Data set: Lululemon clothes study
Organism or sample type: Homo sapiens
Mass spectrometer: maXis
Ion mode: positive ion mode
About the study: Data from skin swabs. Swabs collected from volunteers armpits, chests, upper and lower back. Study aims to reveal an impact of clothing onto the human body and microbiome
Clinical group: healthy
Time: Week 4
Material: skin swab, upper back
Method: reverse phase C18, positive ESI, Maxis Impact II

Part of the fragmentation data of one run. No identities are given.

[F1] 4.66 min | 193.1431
(82.062, 0.241)
(82.998, 0.259)
(83.073, 1.000)
(84.080, 0.250)
(85.081, 0.310)
(96.080, 0.509)
(121.110, 0.526)
(123.095, 0.302)
(135.044, 0.276)
(138.125, 0.284)
(147.112, 0.319)
(156.972, 0.198)
(161.055, 0.164)
(174.963, 0.198)
(176.976, 0.267)

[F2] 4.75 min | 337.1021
(123.115, 0.120)
(148.087, 0.144)
(195.174, 0.105)
(223.100, 0.081)
(225.062, 0.081)
(234.090, 0.115)
(239.199, 0.096)
(240.890, 0.201)
(244.922, 0.153)
(254.870, 0.134)
(267.863, 0.129)
(270.971, 0.120)
(271.828, 0.029)
(293.865, 0.172)
(293.998, 0.081)
(307.082, 0.115)
(308.899, 0.120)
(335.143, 0.105)
(335.229, 0.120)
(337.106, 1.000)

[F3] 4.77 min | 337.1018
(82.875, 0.106)
(187.143, 0.144)
(231.037, 0.062)
(254.135, 0.144)
(275.130, 0.082)
(335.113, 0.125)
(335.204, 0.082)
(335.232, 0.106)
(337.105, 1.000)

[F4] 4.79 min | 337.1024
(151.102, 0.122)
(165.122, 0.059)
(297.301, 0.092)
(308.902, 0.067)
(319.214, 0.071)
(320.874, 0.101)
(324.896, 0.160)
(330.650, 0.050)
(337.104, 1.000)

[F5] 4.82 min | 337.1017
(167.142, 0.058)
(168.153, 0.094)
(250.866, 0.039)
(264.707, 0.074)
(282.914, 0.068)
(289.948, 0.097)
(316.820, 0.065)
(320.910, 0.110)
(329.898, 0.094)
(335.185, 0.071)
(337.104, 1.000)

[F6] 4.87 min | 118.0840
(99.003, 0.303)
(99.948, 0.161)
(118.085, 1.000)

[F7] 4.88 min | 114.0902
(108.958, 0.160)
(114.092, 1.000)

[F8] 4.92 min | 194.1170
(135.118, 0.162)
(136.071, 0.180)
(149.092, 0.108)
(158.967, 0.171)
(174.971, 0.270)
(176.976, 0.487)
(180.988, 0.216)
(194.115, 1.000)

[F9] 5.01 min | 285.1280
(113.061, 0.818)
(199.089, 0.970)
(222.913, 0.788)
(264.938, 0.788)
(266.145, 0.333)
(266.866, 0.848)
(268.989, 1.000)
(269.051, 0.485)
(276.894, 0.606)

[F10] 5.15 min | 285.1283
(113.062, 1.000)
(165.050, 0.418)
(200.068, 0.535)
(214.021, 0.372)
(221.864, 0.581)
(225.145, 0.697)
(249.135, 0.232)
(259.083, 0.302)
(283.166, 0.488)

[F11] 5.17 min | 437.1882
(113.054, 0.121)
(191.100, 0.131)
(237.081, 0.072)
(281.810, 0.069)
(299.903, 0.093)
(330.855, 0.100)
(357.189, 0.065)
(361.034, 0.079)
(362.212, 0.021)
(367.881, 0.148)
(409.013, 0.093)
(418.927, 0.069)
(419.127, 0.062)
(423.259, 0.052)
(435.087, 0.086)
(437.192, 1.000)

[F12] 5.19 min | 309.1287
(189.120, 0.060)
(227.169, 0.045)
(231.049, 0.056)
(233.900, 0.065)
(247.092, 0.065)
(251.125, 0.062)
(270.777, 0.028)
(273.883, 0.067)
(277.905, 0.101)
(288.258, 0.071)
(291.877, 0.013)
(293.205, 0.073)
(299.906, 0.058)
(305.916, 0.058)
(309.129, 1.000)

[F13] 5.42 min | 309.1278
(155.000, 0.076)
(174.976, 0.089)
(249.178, 0.055)
(251.122, 0.101)
(279.098, 0.086)
(289.965, 0.080)
(291.823, 0.067)
(299.903, 0.070)
(301.903, 0.083)
(301.931, 0.086)
(307.158, 0.067)
(307.186, 0.095)
(309.132, 1.000)

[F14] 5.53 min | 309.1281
(116.919, 0.057)
(129.006, 0.070)
(146.025, 0.107)
(193.118, 0.040)
(247.096, 0.040)
(248.940, 0.080)
(251.182, 0.020)
(257.071, 0.080)
(269.155, 0.080)
(273.093, 0.067)
(279.152, 0.053)
(299.907, 0.080)
(307.176, 0.067)
(309.130, 1.000)

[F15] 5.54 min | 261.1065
(113.058, 0.444)
(199.064, 1.000)
(225.038, 0.444)
(240.955, 0.159)
(245.068, 0.524)

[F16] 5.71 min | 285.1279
(111.117, 0.168)
(113.059, 1.000)
(210.950, 0.048)
(221.035, 0.216)
(243.136, 0.160)
(245.072, 0.176)
(266.954, 0.120)
(285.129, 0.576)

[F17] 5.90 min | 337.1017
(135.123, 0.075)
(153.025, 0.112)
(170.857, 0.117)
(277.182, 0.092)
(290.888, 0.096)
(291.075, 0.075)
(295.810, 0.150)
(307.885, 0.083)
(335.177, 0.100)
(335.218, 0.088)
(337.103, 1.000)

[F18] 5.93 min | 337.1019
(170.095, 0.104)
(206.928, 0.065)
(269.122, 0.097)
(290.897, 0.112)
(297.134, 0.061)
(297.701, 0.101)
(298.932, 0.050)
(300.922, 0.130)
(308.899, 0.065)
(317.271, 0.065)
(317.725, 0.022)
(319.026, 0.047)
(333.296, 0.036)
(335.146, 0.047)
(337.106, 1.000)

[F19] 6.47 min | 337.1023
(181.125, 0.061)
(205.122, 0.051)
(223.091, 0.084)
(258.891, 0.140)
(291.069, 0.093)
(296.877, 0.135)
(305.820, 0.047)
(316.059, 0.103)
(331.006, 0.089)
(331.274, 0.178)
(332.675, 0.047)
(334.945, 0.126)
(337.105, 1.000)

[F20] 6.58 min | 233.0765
(176.058, 0.231)
(193.002, 0.157)
(205.919, 0.278)
(214.896, 0.231)
(233.078, 1.000)

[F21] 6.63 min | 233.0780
(105.030, 0.211)
(169.001, 0.106)
(188.964, 0.293)
(209.947, 0.301)
(216.938, 0.146)
(227.050, 0.073)
(233.077, 1.000)

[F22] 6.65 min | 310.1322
(137.095, 0.517)
(175.037, 0.350)
(221.141, 0.350)
(258.862, 0.400)
(274.922, 0.250)
(275.150, 0.483)
(310.135, 1.000)

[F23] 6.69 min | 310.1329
(141.076, 0.416)
(170.059, 0.130)
(209.076, 0.325)
(218.864, 0.247)
(227.161, 0.286)
(255.948, 0.299)
(275.213, 0.273)
(291.191, 0.325)
(308.080, 0.390)
(310.136, 1.000)

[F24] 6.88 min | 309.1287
(141.093, 0.062)
(155.936, 0.062)
(159.027, 0.049)
(171.018, 0.065)
(282.881, 0.043)
(291.160, 0.067)
(307.207, 0.051)
(309.130, 1.000)

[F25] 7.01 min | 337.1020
(241.091, 0.093)
(263.073, 0.114)
(279.129, 0.063)
(299.859, 0.097)
(312.810, 0.038)
(321.153, 0.055)
(335.171, 0.068)
(337.103, 1.000)

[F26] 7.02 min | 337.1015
(120.981, 0.124)
(151.098, 0.157)
(195.105, 0.144)
(210.834, 0.163)
(226.885, 0.118)
(277.880, 0.163)
(282.838, 0.209)
(333.966, 0.177)
(335.186, 0.157)
(335.219, 0.144)
(337.105, 1.000)

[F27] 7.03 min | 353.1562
(179.108, 0.211)
(311.263, 0.128)
(312.829, 0.119)
(318.952, 0.220)
(331.304, 0.119)
(332.872, 0.220)
(351.216, 0.156)
(351.294, 0.193)
(353.160, 1.000)

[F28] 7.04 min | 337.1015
(101.066, 0.113)
(188.904, 0.085)
(222.928, 0.028)
(248.149, 0.089)
(277.129, 0.089)
(286.840, 0.070)
(300.912, 0.127)
(307.867, 0.108)
(308.871, 0.103)
(315.143, 0.197)
(334.836, 0.099)
(335.182, 0.117)
(335.292, 0.174)
(337.104, 1.000)

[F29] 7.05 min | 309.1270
(156.008, 0.077)
(165.127, 0.106)
(211.141, 0.070)
(234.861, 0.085)
(252.832, 0.099)
(254.869, 0.077)
(274.065, 0.063)
(276.874, 0.190)
(288.854, 0.049)
(290.919, 0.074)
(291.898, 0.077)
(292.913, 0.063)
(304.821, 0.067)
(304.873, 0.088)
(307.117, 0.067)
(309.129, 1.000)

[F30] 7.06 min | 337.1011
(115.111, 0.104)
(294.219, 0.086)
(302.883, 0.049)
(317.214, 0.071)
(319.203, 0.132)
(321.177, 0.058)
(335.182, 0.095)
(337.104, 1.000)
